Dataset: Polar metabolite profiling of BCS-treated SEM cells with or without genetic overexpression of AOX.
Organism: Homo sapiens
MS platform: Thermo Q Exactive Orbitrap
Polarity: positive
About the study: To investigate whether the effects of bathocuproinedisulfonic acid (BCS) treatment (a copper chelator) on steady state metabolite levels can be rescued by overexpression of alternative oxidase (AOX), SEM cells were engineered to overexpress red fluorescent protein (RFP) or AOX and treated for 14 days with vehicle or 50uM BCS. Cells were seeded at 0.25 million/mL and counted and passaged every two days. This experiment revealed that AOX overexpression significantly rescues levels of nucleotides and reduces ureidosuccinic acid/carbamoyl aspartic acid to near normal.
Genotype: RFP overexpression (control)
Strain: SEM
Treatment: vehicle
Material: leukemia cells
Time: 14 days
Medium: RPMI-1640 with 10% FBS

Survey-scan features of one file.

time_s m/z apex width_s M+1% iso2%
112 706.530 6.2e6 12 48 12
112 434.310 5.3e6 12 26 -
112 746.600 5.3e6 15 42 19
112 730.531 3.6e6 12 45 -
112 756.543 2.1e6 10 43 -
112 77.038 2.0e6 6 - -
112 352.319 1.7e6 10 24 -
112 772.611 1.6e6 15 45 -
112 401.204 1.6e6 10 21 -
112 470.066 1.3e6 9 32 -
112 798.590 1.2e6 10 47 -
112 716.551 1.1e6 12 50 -
112 720.545 1.0e6 12 40 -
112 105.031 9.5e5 7 - -
112 354.334 8.1e5 10 - -
112 124.999 8.0e5 16 - -
112 822.628 7.9e5 13 49 -
112 692.551 7.5e5 13 54 -
112 388.209 7.5e5 10 - -
112 730.567 6.9e5 16 45 -
113 343.151 2.3e7 10 22 3
113 360.178 1.2e7 10 24 -
113 352.158 1.7e6 9 - -
113 421.315 1.1e6 9 - -
113 329.003 1.0e6 10 - -
113 321.240 9.5e5 7 - -
113 84.507 7.9e5 13 - -
113 502.039 7.4e5 10 - -
115 149.059 2.8e8 10 0 -
115 315.121 1.2e8 10 20 2
115 332.147 8.7e7 10 20 2
115 150.062 2.9e7 10 4 -
115 118.065 7.0e6 12 8 -
115 311.184 4.5e6 9 21 -
115 373.173 1.5e6 10 22 -
115 105.031 1.4e6 6 - -
115 106.036 1.1e6 9 - -
115 327.006 8.6e5 13 - -
116 701.550 2.0e6 10 43 -
116 218.138 1.7e6 9 - -
116 171.137 1.0e6 10 - -
116 293.194 8.4e5 7 - -
116 453.366 7.9e5 12 39 -
117 703.567 1.9e7 13 47 13
117 862.615 1.6e6 12 55 21
117 337.102 1.5e6 15 27 -
117 675.534 9.9e5 10 41 -
117 358.366 8.8e5 12 19 -
117 78.174 8.4e5 13 - -
117 384.293 8.0e5 7 - -
117 731.600 7.9e5 18 - -
117 280.135 7.3e5 13 - -
119 239.127 5.8e6 7 12 -
120 228.195 1.0e7 10 15 -
120 309.226 2.9e6 9 14 -
120 192.138 1.6e6 9 - -
120 813.676 1.6e6 19 51 -
120 193.158 7.2e5 10 - -
122 264.078 5.7e6 9 14 33
122 254.211 1.5e6 9 - -
122 217.106 1.5e6 9 - -
122 214.180 1.3e6 9 - -
122 296.130 9.6e5 12 23 -
122 299.231 7.8e5 9 - -
123 160.042 1.2e7 7 6 4
123 176.070 5.6e6 7 10 -
123 524.369 3.2e6 9 25 6
123 272.221 1.7e6 9 16 -
123 295.210 1.4e6 7 18 -
123 242.174 1.0e6 9 - -
123 356.012 9.1e5 9 - -
125 335.104 1.6e7 7 17 -
125 251.184 4.8e6 9 14 -
125 211.096 2.1e6 7 - -
125 178.122 1.4e6 106 - -
125 163.132 9.8e5 6 - -
125 522.354 9.3e5 10 26 -
125 357.086 9.1e5 9 - -
125 250.062 9.0e5 9 - -
125 380.161 8.1e5 7 - -
125 652.406 7.0e5 9 28 -
126 496.338 1.7e6 9 27 -
126 608.383 1.1e6 9 33 -
126 473.081 7.3e5 12 25 -
126 240.195 6.9e5 9 - -
128 520.331 3.7e6 7 27 -
128 564.354 2.2e6 9 28 -
128 216.195 2.1e6 9 - -
129 476.304 6.2e6 7 22 4
129 237.169 1.5e6 7 11 -
129 309.125 8.0e5 9 - -
131 226.179 7.7e7 7 15 1
131 244.190 4.9e7 7 14 1
131 432.277 8.2e6 7 20 4
131 198.185 3.5e6 7 11 -
131 180.174 3.0e6 7 13 -
131 266.172 2.6e6 7 - -
131 208.169 1.8e6 7 14 24
131 302.242 1.8e6 7 15 -
131 287.232 1.5e6 9 16 -
